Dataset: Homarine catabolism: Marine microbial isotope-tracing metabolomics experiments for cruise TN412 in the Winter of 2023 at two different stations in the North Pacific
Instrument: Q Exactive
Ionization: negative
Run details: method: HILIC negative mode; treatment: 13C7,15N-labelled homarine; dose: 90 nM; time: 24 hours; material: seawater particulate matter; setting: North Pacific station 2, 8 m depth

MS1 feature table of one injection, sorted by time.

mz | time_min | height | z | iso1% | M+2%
61.027 | 8.17 | 7.0e4 | - | - | -
176.082 | 8.17 | 5.0e4 | - | - | -
179.057 | 8.17 | 4.6e4 | - | - | -
146.024 | 8.17 | 4.4e4 | - | - | -
184.007 | 8.18 | 6.0e4 | - | - | -
148.062 | 8.18 | 4.6e4 | - | - | -
144.957 | 8.18 | 3.8e4 | - | - | -
266.090 | 8.20 | 7.3e4 | - | - | -
132.048 | 8.20 | 5.4e4 | - | - | -
300.979 | 8.20 | 3.9e4 | - | - | -
162.041 | 8.23 | 1.5e5 | - | - | -
186.965 | 8.23 | 3.7e4 | - | - | -
106.980 | 8.25 | 1.1e5 | - | - | -
170.996 | 8.25 | 8.8e4 | - | - | -
109.005 | 8.25 | 8.1e4 | - | - | -
400.868 | 8.26 | 5.7e4 | - | - | -
164.035 | 8.26 | 3.6e4 | - | - | -
209.969 | 8.28 | 4.1e4 | - | - | -
61.017 | 8.29 | 3.0e5 | - | - | -
127.050 | 8.29 | 5.9e4 | - | - | -
146.972 | 8.29 | 5.1e4 | - | - | -
94.003 | 8.29 | 4.8e4 | - | - | -
94.040 | 8.29 | 4.5e4 | - | - | -
107.037 | 8.29 | 4.2e4 | - | - | -
212.240 | 8.29 | 4.0e4 | - | - | -
73.016 | 8.29 | 3.8e4 | - | - | -
188.057 | 8.31 | 4.7e4 | - | - | -
84.044 | 8.31 | 4.1e4 | - | - | -
61.001 | 8.32 | 2.6e5 | - | - | -
135.030 | 8.32 | 9.3e4 | - | - | -
203.093 | 8.32 | 6.8e4 | - | - | -
158.071 | 8.32 | 6.5e4 | - | - | -
210.078 | 8.32 | 6.3e4 | - | - | -
178.061 | 8.32 | 5.6e4 | - | - | -
126.995 | 8.32 | 5.1e4 | - | - | -
84.027 | 8.32 | 4.8e4 | - | - | -
252.938 | 8.32 | 4.3e4 | - | - | -
151.062 | 8.32 | 4.3e4 | - | - | -
228.089 | 8.32 | 4.1e4 | - | - | -
72.992 | 8.32 | 4.0e4 | - | - | -
96.984 | 8.34 | 4.5e4 | - | - | -
122.071 | 8.34 | 3.8e4 | - | - | -
78.966 | 8.36 | 3.6e4 | - | - | -
203.082 | 8.37 | 6.1e4 | - | - | -
117.928 | 8.37 | 3.8e4 | - | - | -
61.037 | 8.39 | 5.0e4 | - | - | -
267.074 | 8.40 | 2.1e5 | - | - | -
156.942 | 8.40 | 4.4e4 | - | - | -
124.057 | 8.40 | 3.9e4 | - | - | -
148.112 | 8.40 | 3.7e4 | - | - | -
89.013 | 8.42 | 1.1e5 | - | - | -
115.029 | 8.42 | 4.4e4 | - | - | -
143.035 | 8.42 | 4.2e4 | - | - | -
212.236 | 8.43 | 5.3e4 | - | - | -
211.912 | 8.43 | 5.2e4 | - | - | -
156.056 | 8.43 | 5.1e4 | - | - | -
132.041 | 8.43 | 3.5e4 | - | - | -
210.078 | 8.46 | 4.8e4 | - | - | -
98.966 | 8.46 | 4.6e4 | - | - | -
190.009 | 8.46 | 3.7e4 | - | - | -
148.062 | 8.46 | 3.7e4 | - | - | -
100.003 | 8.46 | 3.6e4 | - | - | -
205.073 | 8.46 | 3.6e4 | - | - | -
191.057 | 8.46 | 3.4e4 | - | - | -
169.051 | 8.48 | 4.2e4 | - | - | -
171.138 | 8.48 | 3.9e4 | - | - | -
94.003 | 8.48 | 3.4e4 | - | - | -
61.006 | 8.49 | 4.1e4 | - | - | -
61.003 | 8.51 | 1.0e5 | - | - | -
132.019 | 8.51 | 5.0e4 | - | - | -
199.170 | 8.51 | 3.8e4 | - | - | -
294.904 | 8.53 | 1.1e5 | - | - | -
158.046 | 8.53 | 5.6e4 | - | - | -
117.045 | 8.53 | 4.3e4 | - | - | -
76.003 | 8.54 | 4.7e4 | - | - | -
146.045 | 8.54 | 4.1e4 | - | - | -
136.039 | 8.56 | 4.6e4 | - | - | -
157.011 | 8.56 | 3.7e4 | - | - | -
334.897 | 8.59 | 7.1e4 | - | - | -
188.093 | 8.59 | 4.3e4 | - | - | -
196.062 | 8.59 | 3.4e4 | - | - | -
61.027 | 8.60 | 6.6e4 | - | - | -
78.918 | 8.60 | 3.5e4 | - | - | -
61.002 | 8.62 | 1.6e5 | - | - | -
211.912 | 8.62 | 5.1e4 | - | - | -
337.906 | 8.65 | 4.7e4 | - | - | -
312.012 | 8.70 | 4.0e4 | - | - | -
116.927 | 8.71 | 2.5e5 | - | - | -
96.976 | 8.71 | 1.7e5 | - | - | -
146.965 | 8.71 | 9.0e4 | - | - | -
191.093 | 8.71 | 5.6e4 | - | - | -
72.008 | 8.71 | 4.1e4 | - | - | -
107.037 | 8.71 | 4.1e4 | - | - | -
137.940 | 8.71 | 4.0e4 | - | - | -
72.992 | 8.73 | 4.8e4 | - | - | -
109.005 | 8.74 | 6.0e4 | - | - | -
138.019 | 8.74 | 5.6e4 | - | - | -
204.089 | 8.74 | 3.8e4 | - | - | -
142.040 | 8.76 | 5.6e4 | - | - | -
178.062 | 8.77 | 3.4e4 | - | - | -
228.932 | 8.79 | 1.7e5 | - | - | -
257.939 | 8.79 | 6.6e4 | - | - | -
180.052 | 8.81 | 1.0e5 | - | - | -
148.062 | 8.82 | 4.2e4 | - | - | -
300.979 | 8.82 | 3.5e4 | - | - | -
66.008 | 8.84 | 2.6e5 | - | - | -
213.074 | 8.84 | 1.4e5 | - | - | -
135.067 | 8.84 | 1.3e5 | - | - | -
242.078 | 8.84 | 6.9e4 | - | - | -
117.019 | 8.84 | 6.1e4 | - | - | -
164.046 | 8.84 | 4.7e4 | - | - | -
193.073 | 8.84 | 4.5e4 | - | - | -
151.062 | 8.84 | 4.4e4 | - | - | -
112.039 | 8.84 | 4.1e4 | - | - | -
200.057 | 8.84 | 3.9e4 | - | - | -
272.019 | 8.84 | 3.8e4 | - | - | -
243.099 | 8.84 | 3.6e4 | - | - | -
312.902 | 8.85 | 5.4e4 | - | - | -
185.021 | 8.85 | 4.1e4 | - | - | -
203.093 | 8.85 | 3.6e4 | - | - | -
96.984 | 8.88 | 4.6e4 | - | - | -
93.045 | 8.88 | 4.3e4 | - | - | -
95.979 | 8.90 | 2.4e5 | - | - | -
180.957 | 8.90 | 1.1e5 | - | - | -
211.912 | 8.90 | 5.9e4 | - | - | -
160.097 | 8.90 | 5.7e4 | - | - | -
102.055 | 8.91 | 1.3e5 | - | - | -
150.030 | 8.91 | 5.7e4 | - | - | -
172.957 | 8.93 | 3.2e5 | - | - | -
154.946 | 8.93 | 1.2e5 | - | - | -
194.905 | 8.93 | 6.6e4 | - | - | -
77.968 | 8.93 | 5.4e4 | - | - | -
157.011 | 8.93 | 5.2e4 | - | - | -
134.960 | 8.93 | 3.4e4 | - | - | -
95.975 | 8.94 | 5.7e4 | - | - | -
101.023 | 8.94 | 5.5e4 | - | - | -
212.132 | 8.94 | 4.0e4 | - | - | -
171.138 | 8.94 | 3.8e4 | - | - | -
214.080 | 8.96 | 1.4e5 | - | - | -
246.930 | 8.97 | 8.3e4 | - | - | -
61.017 | 8.99 | 2.9e5 | - | - | -
148.112 | 8.99 | 3.9e4 | - | - | -
76.987 | 9.00 | 8.6e4 | - | - | -
69.008 | 9.00 | 8.5e4 | - | - | -
172.023 | 9.00 | 5.6e4 | - | - | -
133.015 | 9.00 | 4.7e4 | - | - | -
176.082 | 9.02 | 4.9e4 | - | - | -
123.019 | 9.02 | 4.7e4 | - | - | -
174.067 | 9.02 | 4.4e4 | - | - | -
122.071 | 9.02 | 4.3e4 | - | - | -
191.057 | 9.02 | 3.5e4 | - | - | -
76.003 | 9.04 | 6.3e4 | - | - | -
212.017 | 9.04 | 4.4e4 | - | - | -
107.037 | 9.04 | 4.4e4 | - | - | -
142.040 | 9.04 | 4.0e4 | - | - | -
138.022 | 9.07 | 4.6e4 | - | - | -
163.896 | 9.08 | 1.1e5 | - | - | -
165.894 | 9.08 | 1.0e5 | - | - | -
61.027 | 9.08 | 7.2e4 | - | - | -
191.093 | 9.08 | 5.3e4 | - | - | -
87.019 | 9.08 | 3.8e4 | - | - | -
107.043 | 9.10 | 2.5e5 | - | - | -
107.024 | 9.10 | 2.3e5 | - | - | -
108.019 | 9.10 | 1.8e5 | - | - | -
175.062 | 9.10 | 1.7e5 | - | - | -
186.078 | 9.10 | 1.6e5 | - | - | -
198.078 | 9.10 | 1.2e5 | - | - | -
200.094 | 9.10 | 1.2e5 | - | - | -
161.046 | 9.10 | 9.2e4 | - | - | -
202.073 | 9.10 | 8.1e4 | - | - | -
104.024 | 9.10 | 7.3e4 | - | - | -
225.089 | 9.10 | 7.2e4 | - | - | -
160.062 | 9.10 | 6.9e4 | - | - | -
138.030 | 9.10 | 6.6e4 | - | - | -
94.040 | 9.10 | 5.3e4 | - | - | -
210.078 | 9.10 | 5.3e4 | - | - | -
178.061 | 9.10 | 5.2e4 | - | - | -
151.062 | 9.10 | 5.2e4 | - | - | -
164.082 | 9.10 | 4.8e4 | - | - | -
72.992 | 9.10 | 4.0e4 | - | - | -
184.062 | 9.11 | 6.9e4 | - | - | -
143.035 | 9.11 | 4.5e4 | - | - | -
110.024 | 9.11 | 3.4e4 | - | - | -
90.009 | 9.13 | 1.8e5 | - | - | -
156.942 | 9.13 | 6.9e4 | - | - | -
98.035 | 9.13 | 6.5e4 | - | - | -
147.030 | 9.13 | 4.0e4 | - | - | -
137.046 | 9.13 | 3.9e4 | - | - | -
110.035 | 9.14 | 1.7e5 | - | - | -
95.060 | 9.14 | 5.7e4 | - | - | -
193.073 | 9.14 | 4.7e4 | - | - | -
116.071 | 9.16 | 1.0e5 | - | - | -
303.681 | 9.17 | 9.3e4 | - | - | -
215.009 | 9.17 | 8.6e4 | - | - | -
164.046 | 9.19 | 7.4e4 | - | - | -
158.071 | 9.19 | 7.1e4 | - | - | -
228.089 | 9.19 | 5.4e4 | - | - | -
303.887 | 9.19 | 5.3e4 | - | - | -
188.093 | 9.19 | 5.2e4 | - | - | -
252.884 | 9.20 | 2.3e5 | - | - | -
